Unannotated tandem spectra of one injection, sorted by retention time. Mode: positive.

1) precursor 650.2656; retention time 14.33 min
<pre>
	117.0324 (2)
	145.0267 (16)
	177.0544 (100)
	195.0671 (4)
	291.0854 (4)
	309.0977 (97)
	405.1075 (3)
	405.1253 (3)
	441.1402 (16)
	573.1671 (3)
	632.3748 (2)
	650.2731 (2)
</pre>

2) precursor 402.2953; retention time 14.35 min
<pre>
	55.0557 (21)
	72.0824 (47)
	86.0987 (47)
	138.0546 (16)
	144.0990 (31)
	171.1476 (46)
	185.1593 (25)
	186.1467 (38)
	199.1501 (33)
	227.0882 (28)
	243.0664 (22)
	250.0565 (51)
	384.2157 (100)
	384.3043 (73)
</pre>

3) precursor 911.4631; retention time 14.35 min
<pre>
	217.1263 (12)
	244.1250 (61)
	311.1397 (35)
	424.2036 (16)
	424.2255 (16)
	488.2485 (86)
	521.2719 (11)
	640.3447 (9)
	655.2390 (4)
	668.2985 (4)
	668.3196 (20)
	668.3477 (27)
	893.4215 (10)
	911.4652 (100)
</pre>

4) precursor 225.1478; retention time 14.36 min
<pre>
	57.0701 (3)
	67.0518 (11)
	105.0306 (2)
	123.0806 (13)
	134.9199 (8)
	135.0130 (16)
	162.9551 (24)
	164.9678 (6)
	164.9732 (15)
	167.0785 (9)
	182.0756 (3)
	190.9836 (10)
	192.9946 (93)
	209.0291 (100)
</pre>

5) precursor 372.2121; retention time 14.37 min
<pre>
	73.0493 (33)
	74.0507 (14)
	86.0982 (15)
	140.0743 (14)
	160.1296 (23)
	223.9341 (17)
	251.9634 (33)
	266.0183 (12)
	266.9997 (38)
	267.9998 (100)
	282.0494 (29)
	283.0867 (13)
	354.1864 (12)
	356.0746 (59)
</pre>

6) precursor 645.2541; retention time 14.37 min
<pre>
	159.0803 (10)
	181.0509 (16)
	217.0833 (32)
	247.0974 (12)
	279.1130 (9)
	291.0946 (15)
	330.0982 (11)
	368.1178 (11)
	381.1336 (13)
	383.1533 (54)
	401.1603 (9)
	441.1514 (66)
	441.1716 (23)
	473.1783 (100)
</pre>

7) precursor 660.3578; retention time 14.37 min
<pre>
	70.0654 (6)
	136.0750 (35)
	213.1229 (100)
	241.1483 (5)
	249.1580 (5)
	335.1609 (45)
	392.1415 (3)
	400.1580 (6)
	414.1565 (4)
	420.2519 (5)
	448.2324 (16)
	545.2927 (4)
	642.2626 (20)
	660.3484 (44)
</pre>

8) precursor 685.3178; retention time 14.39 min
<pre>
	70.0679 (5)
	144.0787 (9)
	171.0900 (19)
	199.0837 (3)
	245.1134 (76)
	300.1332 (5)
	311.1107 (2)
	328.1246 (35)
	342.0090 (3)
	358.1918 (10)
	358.2044 (7)
	413.2145 (3)
	441.2109 (22)
	685.3203 (100)
</pre>

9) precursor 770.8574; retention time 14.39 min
<pre>
	70.0672 (10)
	129.0683 (14)
	263.1287 (17)
	263.1429 (37)
	314.1928 (15)
	342.1904 (35)
	360.1916 (100)
	369.1546 (10)
	465.2195 (15)
	557.2756 (12)
	571.2410 (12)
	702.3639 (27)
	761.7964 (14)
	770.8628 (14)
</pre>

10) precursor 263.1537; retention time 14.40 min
<pre>
	103.0586 (5)
	139.1212 (6)
	141.1028 (9)
	143.0731 (4)
	144.0826 (4)
	156.0656 (14)
	159.0930 (16)
	171.0915 (57)
	172.1001 (18)
	175.1102 (5)
	204.1087 (4)
	215.0792 (21)
	215.1067 (5)
	263.1569 (100)
</pre>

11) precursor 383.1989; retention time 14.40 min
<pre>
	138.0587 (43)
	158.0874 (24)
	171.0941 (25)
	172.0951 (19)
	195.1002 (27)
	222.1160 (29)
	223.1243 (36)
	239.1156 (23)
	250.1391 (31)
	263.1400 (67)
	269.1306 (99)
	278.1469 (24)
	281.1359 (41)
	295.1416 (100)
</pre>

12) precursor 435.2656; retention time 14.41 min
<pre>
	86.0963 (18)
	164.1001 (15)
	167.0662 (25)
	230.1410 (71)
	287.0719 (13)
	351.2272 (100)
	363.2032 (47)
	381.2244 (25)
	381.2512 (64)
	399.2513 (83)
	417.2366 (16)
	417.2624 (16)
	417.2898 (21)
	435.2646 (65)
</pre>

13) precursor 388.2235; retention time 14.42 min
<pre>
	70.0676 (45)
	73.0491 (7)
	86.0963 (5)
	120.0825 (15)
	129.0558 (6)
	194.1183 (38)
	229.1183 (5)
	250.9639 (10)
	266.9976 (29)
	271.1598 (5)
	281.0565 (5)
	291.1703 (100)
	355.0674 (33)
	388.2191 (69)
</pre>

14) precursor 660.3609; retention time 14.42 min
<pre>
	70.0656 (5)
	86.0961 (5)
	136.0757 (40)
	211.0971 (4)
	213.1232 (100)
	335.1588 (47)
	390.1567 (7)
	420.2323 (3)
	448.2420 (15)
	448.2582 (4)
	531.2070 (5)
	640.2341 (4)
	640.2627 (7)
	642.2832 (3)
</pre>

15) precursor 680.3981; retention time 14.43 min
<pre>
	70.0671 (5)
	130.0480 (2)
	147.0758 (8)
	197.1278 (2)
	227.1033 (4)
	244.1273 (100)
	324.2003 (11)
	338.1324 (3)
	357.2049 (10)
	409.2734 (4)
	662.2614 (3)
</pre>

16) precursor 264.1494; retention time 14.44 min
<pre>
	139.0542 (37)
	154.0641 (51)
	166.0655 (68)
	167.0741 (58)
	168.0753 (33)
	181.0759 (67)
	182.0825 (93)
	204.0796 (100)
	206.0749 (45)
	206.0876 (29)
	219.0917 (37)
	220.0933 (39)
	221.1065 (89)
	262.1381 (41)
</pre>

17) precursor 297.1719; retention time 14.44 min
<pre>
	73.0504 (9)
	138.0882 (6)
	152.1081 (14)
	178.9987 (20)
	184.1008 (9)
	191.0041 (30)
	203.0071 (8)
	205.0141 (35)
	207.0299 (28)
	248.9885 (93)
	265.0163 (88)
	281.0188 (5)
	281.0513 (100)
	297.1716 (18)
</pre>

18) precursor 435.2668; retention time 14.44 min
<pre>
	86.0995 (22)
	194.1240 (23)
	196.1320 (21)
	212.1278 (24)
	230.1395 (66)
	268.1538 (27)
	277.1944 (36)
	351.2229 (100)
	351.2440 (29)
	381.2439 (58)
	399.2422 (39)
	399.2583 (36)
	417.2597 (36)
	417.2941 (22)
</pre>

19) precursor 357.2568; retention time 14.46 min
<pre>
	70.0683 (57)
	71.0684 (17)
	115.0409 (21)
	171.0824 (17)
	184.1506 (19)
	198.1245 (32)
	243.1599 (18)
	244.1697 (51)
	258.1890 (62)
	341.1289 (100)
	342.1030 (21)
	342.1306 (21)
	342.1448 (50)
	357.2549 (86)
</pre>

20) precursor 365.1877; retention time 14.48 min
<pre>
	79.0564 (2)
	91.0519 (1)
	97.0811 (4)
	121.0604 (5)
	121.0678 (7)
	171.0931 (7)
	183.0365 (1)
	198.0919 (2)
	206.0882 (2)
	243.1168 (1)
	245.1146 (5)
	245.1333 (29)
	365.1891 (100)
</pre>

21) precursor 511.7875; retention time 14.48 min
<pre>
	70.0676 (40)
	115.0901 (6)
	169.1333 (44)
	197.1295 (19)
	226.1228 (21)
	239.1131 (8)
	257.1285 (11)
	263.1384 (66)
	310.2216 (3)
	337.1431 (7)
	354.1698 (40)
	354.2006 (10)
	360.1904 (100)
</pre>

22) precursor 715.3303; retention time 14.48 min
<pre>
	263.1377 (12)
	314.1899 (22)
	338.1376 (14)
	360.1891 (20)
	378.1900 (15)
	475.2532 (100)
	554.2444 (10)
	554.2667 (23)
	582.2388 (21)
	582.2774 (25)
	697.2939 (9)
	697.3181 (13)
	697.3445 (10)
	715.3301 (78)
</pre>

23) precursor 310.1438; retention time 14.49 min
<pre>
	115.0496 (3)
	128.0651 (2)
	166.0589 (3)
	167.0732 (45)
	168.0842 (8)
	196.0736 (100)
	310.1418 (54)
</pre>

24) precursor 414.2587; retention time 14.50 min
<pre>
	70.0687 (55)
	72.0853 (22)
	86.0959 (56)
	164.0735 (20)
	184.1262 (16)
	188.0677 (33)
	212.1255 (15)
	226.1216 (16)
	267.1693 (30)
	297.1555 (18)
	361.2701 (20)
	368.1818 (41)
	378.2917 (23)
	396.2885 (100)
</pre>

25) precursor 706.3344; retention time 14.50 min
<pre>
	70.0658 (8)
	166.0853 (7)
	240.1011 (13)
	263.1342 (52)
	314.1884 (7)
	337.1422 (8)
	342.1820 (17)
	360.1943 (100)
	429.1966 (10)
	455.7197 (9)
	557.2804 (7)
	685.3239 (34)
	702.3698 (13)
	706.3353 (9)
</pre>

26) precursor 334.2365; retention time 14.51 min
<pre>
	86.0990 (6)
	129.0659 (1)
	145.0870 (2)
	149.0791 (4)
	157.0833 (5)
	158.1153 (4)
	162.0935 (8)
	173.0636 (5)
	177.1226 (11)
	190.1268 (6)
	219.1047 (1)
	298.1822 (3)
	316.1480 (11)
	334.2406 (100)
</pre>

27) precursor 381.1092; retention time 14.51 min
<pre>
	143.0614 (13)
	168.0643 (14)
	177.0479 (11)
	177.0595 (12)
	211.0714 (23)
	212.0676 (33)
	220.1326 (10)
	240.0732 (11)
	249.0530 (11)
	261.0834 (11)
	267.0764 (40)
	295.0663 (100)
	335.1008 (15)
	363.0944 (66)
</pre>

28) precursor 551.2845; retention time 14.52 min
<pre>
	70.0670 (11)
	86.0977 (49)
	181.0975 (21)
	209.0892 (12)
	210.0916 (13)
	294.1778 (31)
	295.1839 (29)
	323.1629 (13)
	323.1817 (14)
	396.1560 (12)
	407.2643 (51)
	408.2654 (100)
	435.2597 (24)
	436.2653 (99)
</pre>

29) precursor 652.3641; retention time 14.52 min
<pre>
	215.1361 (93)
	237.1325 (13)
	240.1290 (32)
	263.1466 (14)
	268.1341 (14)
	325.1510 (30)
	410.2203 (23)
	438.2422 (71)
	518.1347 (16)
	540.2123 (16)
	555.2464 (16)
	634.2049 (18)
	634.3550 (13)
	652.3693 (100)
</pre>

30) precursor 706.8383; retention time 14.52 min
<pre>
	70.0682 (11)
	257.1195 (12)
	263.1396 (47)
	360.1958 (100)
	361.1924 (34)
	406.2159 (9)
	433.2017 (9)
	574.3190 (13)
	588.2460 (16)
	685.3192 (17)
	685.3709 (22)
	702.3255 (9)
	702.3692 (17)
	703.3525 (14)
</pre>

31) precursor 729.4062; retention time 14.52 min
<pre>
	147.0810 (1)
	151.0386 (1)
	229.1503 (2)
	245.1089 (1)
	381.2075 (3)
	413.2646 (2)
	471.1599 (2)
	471.2043 (3)
	711.3321 (7)
	711.3829 (3)
	726.9467 (4)
	729.3995 (100)
</pre>

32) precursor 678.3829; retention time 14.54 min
<pre>
	70.0660 (17)
	183.1472 (31)
	195.0774 (7)
	229.1547 (100)
	240.0977 (18)
	337.1508 (68)
	422.2432 (37)
	439.2604 (9)
	439.2790 (15)
	439.3000 (12)
	450.2286 (51)
	450.2467 (18)
	632.3796 (10)
	678.3840 (52)
</pre>

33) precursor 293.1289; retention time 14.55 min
<pre>
	204.0786 (11)
	206.0849 (16)
	207.0910 (10)
	219.0907 (21)
	221.1054 (8)
	230.0860 (12)
	231.0894 (31)
	232.0983 (47)
	233.1054 (100)
	234.1115 (33)
	245.1049 (12)
	247.1200 (19)
	275.1165 (10)
	293.1258 (81)
</pre>

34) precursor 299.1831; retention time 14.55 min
<pre>
	70.0637 (14)
	133.0986 (30)
	149.0959 (100)
	161.0900 (29)
	193.0034 (26)
	208.1177 (17)
	209.1006 (13)
	239.1241 (27)
	250.9938 (39)
	263.1730 (14)
	267.0139 (50)
	283.0441 (36)
	283.0579 (32)
	299.1798 (25)
</pre>

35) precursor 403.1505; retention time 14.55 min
<pre>
	160.0448 (7)
	175.0804 (18)
	207.0883 (5)
	211.0554 (7)
	216.1036 (12)
	219.0705 (8)
	239.0782 (8)
	244.0975 (90)
	254.0804 (6)
	313.0930 (6)
	367.0664 (7)
	385.0782 (24)
	385.1249 (9)
	403.1532 (100)
</pre>

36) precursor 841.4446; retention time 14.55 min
<pre>
	86.0964 (7)
	199.1805 (15)
	279.1381 (10)
	294.1847 (13)
	355.2314 (6)
	360.1941 (11)
	361.1876 (6)
	407.1948 (6)
	407.2646 (52)
	435.2597 (48)
	452.2763 (6)
	452.2956 (6)
	563.3162 (100)
	841.4376 (68)
</pre>

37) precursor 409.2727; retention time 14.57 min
<pre>
	95.0885 (33)
	120.0792 (35)
	143.0897 (40)
	167.0885 (16)
	171.1033 (22)
	176.0629 (28)
	183.0596 (17)
	192.0939 (23)
	252.1418 (20)
	283.1057 (53)
	328.1644 (46)
	374.2303 (16)
	391.2485 (100)
	391.2714 (25)
</pre>

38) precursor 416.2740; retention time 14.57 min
<pre>
	69.0794 (23)
	70.0654 (47)
	86.0982 (94)
	177.0549 (28)
	181.0497 (38)
	185.1640 (71)
	189.0988 (63)
	204.1231 (80)
	220.0417 (31)
	241.1022 (22)
	297.1184 (48)
	398.1560 (98)
	398.2616 (42)
	416.2765 (100)
</pre>

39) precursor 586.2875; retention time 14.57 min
<pre>
	70.0671 (21)
	120.0832 (14)
	181.0956 (66)
	209.0868 (35)
	217.1119 (10)
	217.1308 (73)
	245.1279 (31)
	281.1541 (26)
	360.1927 (42)
	378.2012 (100)
	425.1965 (36)
	568.2621 (28)
	568.2812 (15)
	586.2870 (43)
</pre>

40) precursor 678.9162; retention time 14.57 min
<pre>
	57.0376 (4)
	73.0628 (4)
	131.0705 (39)
	147.1043 (44)
	187.1280 (7)
	195.1209 (7)
	203.1270 (55)
	221.1453 (29)
	227.1095 (29)
	400.2299 (29)
	661.2641 (25)
	670.3861 (100)
</pre>

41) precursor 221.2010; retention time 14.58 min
<pre>
	77.0340 (6)
	79.0599 (4)
	84.9524 (3)
	95.0628 (4)
	109.0670 (7)
	109.0764 (10)
	110.0808 (12)
	115.0632 (10)
	135.0928 (10)
	136.0974 (2)
	151.1197 (73)
	178.0712 (2)
	221.1989 (100)
</pre>

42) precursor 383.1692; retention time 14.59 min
<pre>
	84.0838 (10)
	154.0616 (17)
	179.0660 (12)
	181.0779 (58)
	209.0716 (100)
	223.9980 (17)
	237.0559 (10)
	237.0713 (25)
	347.1524 (19)
	365.1530 (21)
	365.1960 (11)
	366.1443 (21)
	366.2118 (11)
	383.1696 (73)
</pre>

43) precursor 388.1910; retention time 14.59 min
<pre>
	73.0475 (26)
	104.0565 (16)
	129.0542 (17)
	172.0927 (13)
	178.0895 (19)
	183.1139 (13)
	201.1220 (14)
	222.9350 (15)
	241.1599 (31)
	250.9707 (33)
	266.9980 (100)
	281.0526 (29)
	355.0561 (34)
	355.0735 (72)
</pre>

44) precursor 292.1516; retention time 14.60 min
<pre>
	56.0577 (5)
	61.0166 (10)
	86.0938 (12)
	95.0886 (3)
	97.9921 (10)
	126.9512 (15)
	161.1278 (30)
	218.0773 (25)
	247.0824 (8)
	274.1124 (22)
	292.1473 (100)
</pre>

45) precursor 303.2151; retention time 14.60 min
<pre>
	55.9367 (4)
	69.0713 (24)
	86.1020 (49)
	141.0655 (7)
	144.0775 (28)
	158.1156 (100)
	167.0735 (15)
	187.0904 (32)
	257.0756 (9)
	257.1010 (85)
	257.1559 (19)
	268.1393 (10)
	285.0710 (30)
	285.1920 (20)
</pre>

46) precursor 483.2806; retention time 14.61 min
<pre>
	70.0680 (38)
	73.0647 (6)
	128.0532 (6)
	144.1040 (58)
	177.0589 (10)
	199.1083 (52)
	211.0922 (5)
	227.0844 (7)
	227.1046 (100)
	253.1154 (9)
	257.1805 (10)
	257.1979 (9)
	340.1904 (86)
	355.1032 (7)
</pre>

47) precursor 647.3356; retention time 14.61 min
<pre>
	167.0699 (12)
	181.0908 (18)
	244.1270 (14)
	256.1239 (100)
	279.1334 (45)
	320.1305 (12)
	337.1512 (21)
	369.2183 (24)
	411.1562 (14)
	439.1026 (19)
	443.1611 (14)
	475.1926 (39)
	611.2206 (11)
	629.3211 (22)
</pre>

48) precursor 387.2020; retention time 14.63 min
<pre>
	86.1009 (11)
	127.0562 (12)
	128.0496 (4)
	143.0686 (16)
	144.0792 (100)
	145.0762 (6)
	154.0664 (15)
	160.9881 (4)
	170.0519 (7)
	171.0910 (47)
	182.0605 (32)
	211.0833 (16)
	244.1269 (10)
	370.1786 (6)
</pre>

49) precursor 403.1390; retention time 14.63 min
<pre>
	140.0507 (19)
	144.0607 (31)
	155.0702 (32)
	160.0541 (57)
	173.0591 (26)
	175.0760 (77)
	201.0593 (39)
	211.0511 (46)
	219.0651 (59)
	231.0638 (51)
	266.0933 (45)
	295.0883 (75)
	313.0969 (27)
	385.0820 (100)
</pre>

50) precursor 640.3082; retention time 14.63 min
<pre>
	159.0921 (83)
	183.1136 (67)
	213.1259 (55)
	263.1445 (77)
	285.1312 (64)
	297.1252 (44)
	302.1556 (48)
	339.1604 (80)
	339.1740 (99)
	370.2301 (46)
	525.2310 (82)
	525.2499 (100)
	622.1899 (49)
	622.3167 (69)
</pre>

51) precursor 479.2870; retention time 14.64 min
<pre>
	86.0983 (34)
	173.1249 (60)
	235.1365 (12)
	253.0816 (35)
	253.1565 (58)
	279.1660 (100)
	293.2136 (13)
	314.1998 (14)
	314.2141 (14)
	320.2377 (61)
	366.2248 (35)
	366.2433 (57)
	461.1707 (56)
	461.1980 (22)
</pre>

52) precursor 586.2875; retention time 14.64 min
<pre>
	70.0696 (18)
	120.0834 (12)
	181.0937 (31)
	209.0911 (45)
	217.1322 (87)
	245.1308 (35)
	281.1567 (11)
	306.1406 (17)
	360.1943 (42)
	378.2039 (100)
	425.2123 (14)
	568.2674 (20)
	568.2874 (34)
	586.2918 (36)
</pre>

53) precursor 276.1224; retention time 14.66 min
<pre>
	107.0510 (18)
	130.0614 (8)
	144.0499 (7)
	144.0598 (15)
	145.0683 (14)
	159.0745 (6)
	159.0847 (21)
	160.0813 (21)
	186.0925 (12)
	187.0716 (12)
	187.0961 (16)
	188.0788 (7)
	202.1189 (47)
	230.1137 (100)
</pre>

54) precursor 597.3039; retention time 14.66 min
<pre>
	70.0674 (15)
	120.0783 (24)
	197.1267 (13)
	217.1319 (13)
	226.1194 (100)
	226.1433 (6)
	283.1458 (6)
	311.1307 (9)
	373.1720 (11)
	373.1961 (5)
	435.2148 (6)
	507.1934 (6)
	579.2100 (9)
	597.3083 (37)
</pre>

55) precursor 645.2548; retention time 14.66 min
<pre>
	159.0749 (10)
	189.0967 (15)
	209.0883 (12)
	217.0899 (26)
	235.0984 (19)
	263.1069 (7)
	328.0956 (7)
	381.1663 (8)
	383.1533 (33)
	401.1579 (23)
	419.1612 (13)
	441.1447 (40)
	441.1638 (23)
	473.1757 (100)
</pre>

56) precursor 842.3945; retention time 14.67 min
<pre>
	120.0865 (5)
	199.1108 (11)
	227.1034 (32)
	245.1132 (98)
	346.1759 (7)
	374.1782 (9)
	453.1909 (7)
	453.2088 (6)
	469.2421 (7)
	471.2111 (87)
	598.2862 (15)
	598.3055 (22)
	618.2845 (13)
	842.3981 (100)
</pre>

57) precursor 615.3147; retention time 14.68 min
<pre>
	151.0360 (17)
	199.0662 (16)
	217.0800 (41)
	235.0900 (38)
	240.1001 (18)
	383.1435 (30)
	387.1490 (25)
	387.1703 (32)
	401.1574 (24)
	411.1276 (31)
	411.1484 (33)
	443.1634 (95)
	500.2517 (29)
	615.3218 (100)
</pre>

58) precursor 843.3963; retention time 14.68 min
<pre>
	199.1084 (18)
	227.1056 (38)
	228.1060 (24)
	245.1145 (80)
	246.1194 (23)
	375.1614 (22)
	453.1947 (23)
	471.1930 (14)
	471.2139 (37)
	472.2077 (47)
	598.2814 (15)
	599.2853 (22)
	599.3081 (23)
	843.3921 (100)
</pre>

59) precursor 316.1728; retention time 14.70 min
<pre>
	70.0657 (11)
	79.0574 (8)
	86.0931 (13)
	135.0408 (8)
	154.1021 (13)
	154.1522 (9)
	165.0231 (9)
	173.1131 (9)
	182.0937 (10)
	190.1114 (11)
	190.1257 (47)
	191.1286 (83)
	224.1145 (16)
	316.1711 (100)
</pre>

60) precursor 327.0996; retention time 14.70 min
<pre>
	77.0410 (34)
	86.0979 (19)
	97.0669 (30)
	98.9853 (100)
	152.0611 (37)
	153.0706 (44)
	168.0533 (35)
	171.0930 (35)
	185.1131 (18)
	215.0187 (62)
	225.0850 (45)
	251.0401 (24)
	281.1003 (23)
	283.1017 (34)
</pre>

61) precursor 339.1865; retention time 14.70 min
<pre>
	81.0728 (30)
	121.0599 (47)
	131.0835 (11)
	133.0882 (11)
	136.0348 (33)
	145.0301 (6)
	151.0912 (23)
	192.0938 (13)
	224.0698 (14)
	225.0670 (21)
	226.1066 (100)
	237.0967 (7)
	295.1802 (33)
	310.0862 (33)
</pre>

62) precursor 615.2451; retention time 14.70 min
<pre>
	217.0821 (21)
	241.1449 (35)
	243.1641 (22)
	337.1517 (21)
	385.1304 (22)
	401.1718 (22)
	411.1488 (28)
	422.2411 (34)
	443.1453 (29)
	443.1765 (100)
	472.2405 (61)
	500.2087 (19)
	500.2507 (44)
	597.2715 (27)
</pre>

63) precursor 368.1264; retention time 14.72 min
<pre>
	152.1033 (9)
	165.9888 (12)
	183.0270 (10)
	185.0458 (9)
	196.0375 (11)
	223.0190 (10)
	223.0475 (11)
	225.0285 (13)
	279.0865 (29)
	281.1003 (8)
	282.1542 (8)
	283.1128 (77)
	322.1042 (19)
	327.0993 (100)
</pre>

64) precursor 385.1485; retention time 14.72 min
<pre>
	163.0663 (18)
	168.9645 (79)
	183.1034 (15)
	186.0069 (24)
	209.0629 (21)
	212.9679 (44)
	223.0628 (16)
	248.1205 (45)
	253.1044 (23)
	255.0813 (17)
	269.1059 (18)
	270.0264 (100)
	283.1222 (24)
	385.1449 (42)
</pre>

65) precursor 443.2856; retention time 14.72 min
<pre>
	70.0671 (9)
	72.0822 (10)
	86.0984 (10)
	144.1030 (100)
	159.1222 (17)
	183.1148 (10)
	216.0914 (9)
	227.1732 (16)
	232.1477 (9)
	239.0385 (12)
	243.1747 (17)
	282.0991 (8)
	282.1814 (13)
	307.1088 (11)
</pre>

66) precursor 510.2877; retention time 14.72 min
<pre>
	70.0669 (24)
	86.0950 (40)
	120.0843 (19)
	135.0982 (27)
	136.0504 (20)
	167.0642 (30)
	229.1559 (97)
	247.1071 (27)
	264.1350 (38)
	283.0889 (39)
	335.1664 (21)
	367.2279 (83)
	407.1952 (23)
	464.2931 (100)
</pre>

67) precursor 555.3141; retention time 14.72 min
<pre>
	196.0604 (47)
	229.1685 (34)
	233.1601 (73)
	251.0907 (36)
	258.0471 (27)
	261.1663 (100)
	283.0961 (38)
	299.2105 (58)
	299.2238 (49)
	322.1422 (20)
	327.2267 (31)
	471.2567 (49)
	509.2304 (25)
	537.1927 (52)
</pre>

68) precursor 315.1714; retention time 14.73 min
<pre>
	70.0668 (10)
	72.0855 (7)
	103.0568 (9)
	119.0742 (16)
	131.0500 (14)
	153.1008 (28)
	156.0737 (6)
	172.1106 (15)
	181.0913 (17)
	190.1231 (100)
	200.1020 (13)
	224.1082 (11)
	269.1497 (6)
	315.1721 (69)
</pre>

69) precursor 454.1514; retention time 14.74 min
<pre>
	70.0681 (13)
	116.0701 (6)
	165.0602 (5)
	174.0912 (7)
	186.0887 (5)
	188.1081 (5)
	214.0808 (7)
	216.1013 (9)
	229.1544 (34)
	230.1577 (34)
	244.0963 (100)
	262.1100 (27)
	274.1054 (25)
	436.1414 (8)
</pre>

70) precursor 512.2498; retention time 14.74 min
<pre>
	123.0450 (7)
	145.0648 (9)
	161.0611 (10)
	163.0784 (21)
	167.0711 (100)
	175.0781 (7)
	193.0876 (25)
	219.1066 (7)
	233.1225 (8)
	355.1449 (22)
	355.1618 (11)
	387.1737 (23)
	387.1901 (9)
	405.1880 (96)
</pre>

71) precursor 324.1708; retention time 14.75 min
<pre>
	128.0683 (4)
	129.0677 (2)
	156.0834 (3)
	169.0741 (2)
	180.0764 (3)
	182.0849 (5)
	195.0919 (9)
	197.1064 (8)
	221.1022 (4)
	222.1044 (9)
	236.1193 (18)
	237.1254 (26)
	238.1339 (31)
	324.1678 (100)
</pre>

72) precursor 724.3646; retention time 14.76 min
<pre>
	177.0492 (6)
	183.1537 (7)
	229.1588 (13)
	244.1335 (9)
	245.1102 (6)
	268.1685 (7)
	270.1778 (9)
	280.1363 (7)
	305.1594 (7)
	393.2482 (8)
	399.1280 (11)
	490.2696 (14)
	707.4311 (15)
	724.3727 (100)
</pre>

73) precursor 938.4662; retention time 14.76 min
<pre>
	244.1322 (13)
	339.2055 (26)
	340.1882 (9)
	373.1706 (13)
	425.2134 (8)
	453.2047 (15)
	453.2254 (10)
	486.2669 (19)
	487.2686 (12)
	538.3038 (40)
	566.2955 (45)
	583.3088 (21)
	694.3591 (100)
	695.3322 (16)
</pre>

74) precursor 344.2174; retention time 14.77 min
<pre>
	86.0951 (41)
	117.0732 (24)
	120.0828 (73)
	132.0994 (64)
	143.1179 (40)
	145.0260 (27)
	153.0678 (55)
	168.0508 (29)
	189.1120 (15)
	213.1197 (48)
	228.0899 (17)
	326.2013 (60)
	327.0787 (100)
	327.0940 (60)
</pre>

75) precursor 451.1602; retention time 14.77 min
<pre>
	137.0593 (21)
	151.0774 (26)
	165.0551 (23)
	179.0697 (83)
	180.0752 (14)
	181.0524 (20)
	197.0799 (18)
	208.0728 (20)
	225.0728 (100)
	225.1210 (13)
	226.0843 (11)
	293.0942 (21)
	338.2044 (34)
	433.1697 (29)
</pre>

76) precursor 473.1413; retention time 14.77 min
<pre>
	70.0682 (4)
	137.0458 (3)
	144.1012 (3)
	189.0489 (8)
	197.0813 (3)
	213.1242 (4)
	217.1404 (4)
	233.0357 (6)
	233.0482 (2)
	248.0648 (60)
	347.1067 (2)
	441.1186 (8)
	443.1335 (7)
	473.1349 (100)
</pre>

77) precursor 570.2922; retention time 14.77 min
<pre>
	70.0648 (25)
	120.0798 (19)
	181.0997 (12)
	215.1394 (100)
	229.1612 (7)
	245.1307 (14)
	263.1397 (30)
	271.1169 (8)
	360.1964 (62)
	362.2040 (40)
	362.2218 (19)
	453.2229 (9)
	524.3063 (14)
	570.2934 (77)
</pre>

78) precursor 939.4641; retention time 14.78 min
<pre>
	227.1052 (14)
	244.1266 (14)
	339.2046 (14)
	340.2004 (24)
	454.2248 (10)
	539.3010 (46)
	567.2975 (49)
	584.3333 (16)
	694.3674 (23)
	695.3485 (56)
	695.3794 (30)
	696.3405 (47)
	922.4385 (10)
	939.4582 (100)
</pre>

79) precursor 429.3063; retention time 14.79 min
<pre>
	86.0978 (100)
	130.0681 (7)
	132.1035 (7)
	157.1340 (67)
	157.1495 (9)
	167.0643 (7)
	185.1285 (68)
	207.0762 (16)
	235.0900 (9)
	244.1048 (9)
	245.1844 (72)
	298.1989 (14)
	298.2191 (38)
	383.1725 (48)
</pre>

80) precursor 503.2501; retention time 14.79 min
<pre>
	70.0667 (14)
	86.0997 (4)
	120.0837 (3)
	131.0529 (3)
	182.0782 (17)
	214.0602 (6)
	225.1221 (6)
	233.1171 (3)
	261.1287 (6)
	279.1327 (100)
	299.1152 (7)
	344.2022 (10)
	417.1543 (10)
	503.2433 (59)
</pre>

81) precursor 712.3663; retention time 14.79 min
<pre>
	70.0679 (9)
	115.0883 (13)
	120.0829 (10)
	198.1194 (8)
	226.1185 (94)
	341.1789 (53)
	341.2010 (9)
	469.2299 (18)
	486.2626 (9)
	486.2883 (12)
	488.2430 (12)
	515.1721 (9)
	597.3008 (34)
	712.3619 (100)
</pre>

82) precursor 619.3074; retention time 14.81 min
<pre>
	86.1018 (8)
	159.1124 (13)
	187.1106 (10)
	211.1057 (5)
	232.1348 (5)
	235.1397 (5)
	244.1257 (4)
	291.1679 (4)
	387.2054 (11)
	433.1666 (6)
	433.2057 (19)
	601.2668 (6)
	601.3101 (14)
	619.3030 (100)
</pre>

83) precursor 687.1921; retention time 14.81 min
<pre>
	147.0922 (1)
	147.1102 (2)
	263.1433 (1)
	371.2372 (3)
	371.2508 (2)
	669.2277 (5)
	669.3336 (5)
	687.1923 (100)
</pre>

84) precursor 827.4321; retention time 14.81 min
<pre>
	199.1085 (3)
	227.1036 (6)
	229.1551 (12)
	355.1674 (6)
	373.1853 (5)
	452.2109 (2)
	457.2191 (2)
	473.2732 (6)
	599.2722 (5)
	601.3239 (3)
	737.2950 (3)
	810.5174 (5)
	824.8007 (4)
	827.4299 (100)
</pre>

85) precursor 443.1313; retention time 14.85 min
<pre>
	144.0833 (2)
	189.0500 (2)
	189.0624 (4)
	230.0699 (3)
	247.0927 (2)
	248.0397 (3)
	248.0672 (49)
	249.0643 (5)
	290.1754 (4)
	413.1186 (7)
	425.2290 (3)
	443.1248 (100)
</pre>

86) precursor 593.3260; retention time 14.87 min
<pre>
	70.0667 (22)
	129.0684 (13)
	144.1004 (44)
	226.1184 (9)
	227.1456 (11)
	330.1230 (10)
	337.1484 (82)
	354.2426 (62)
	355.0766 (14)
	422.2412 (23)
	450.2263 (32)
	450.2440 (32)
	496.2541 (8)
	549.2707 (100)
</pre>

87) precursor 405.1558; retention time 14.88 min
<pre>
	135.0806 (19)
	153.0607 (45)
	161.0572 (39)
	167.0629 (20)
	175.0686 (22)
	181.0790 (28)
	191.0839 (50)
	227.1008 (19)
	283.0905 (26)
	315.1219 (66)
	325.1135 (40)
	357.1327 (100)
	375.1602 (30)
	387.1936 (25)
</pre>

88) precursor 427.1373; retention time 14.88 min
<pre>
	70.0688 (17)
	71.0727 (11)
	136.0719 (16)
	149.0989 (11)
	215.1340 (7)
	216.1412 (17)
	261.1097 (11)
	263.1100 (7)
	323.1433 (17)
	373.2615 (18)
	391.2619 (14)
	409.0753 (14)
	409.1889 (7)
	427.1405 (100)
</pre>

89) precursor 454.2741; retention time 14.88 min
<pre>
	70.0669 (26)
	71.0675 (19)
	84.0479 (4)
	121.0342 (4)
	201.1285 (18)
	229.1506 (100)
	230.1565 (95)
	230.1700 (17)
	308.1037 (11)
	366.1346 (6)
	418.2632 (20)
	436.2498 (30)
</pre>

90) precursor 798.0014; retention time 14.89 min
<pre>
	73.0619 (7)
	73.0689 (16)
	147.0986 (45)
	221.1451 (8)
	360.1818 (45)
	408.1824 (16)
	698.2923 (21)
	734.9512 (65)
	735.4301 (29)
	780.4791 (15)
	780.9316 (37)
	780.9824 (100)
	781.0134 (22)
	789.5080 (22)
</pre>

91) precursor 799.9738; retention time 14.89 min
<pre>
	55.0572 (5)
	73.0670 (18)
	147.1027 (42)
	149.0791 (2)
	244.1289 (11)
	278.0668 (9)
	295.1729 (12)
	502.1651 (12)
	555.2937 (25)
	653.3363 (31)
	791.4366 (29)
	791.4711 (100)
	791.9346 (20)
	799.9852 (44)
</pre>

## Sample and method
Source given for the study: vinegar
Instrument: Agilent 5977B,  TripleTOF5600
Material: commercial vinegar
Project: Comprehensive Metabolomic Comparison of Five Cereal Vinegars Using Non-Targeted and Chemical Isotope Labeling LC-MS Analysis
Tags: GC-MS, LC-MS
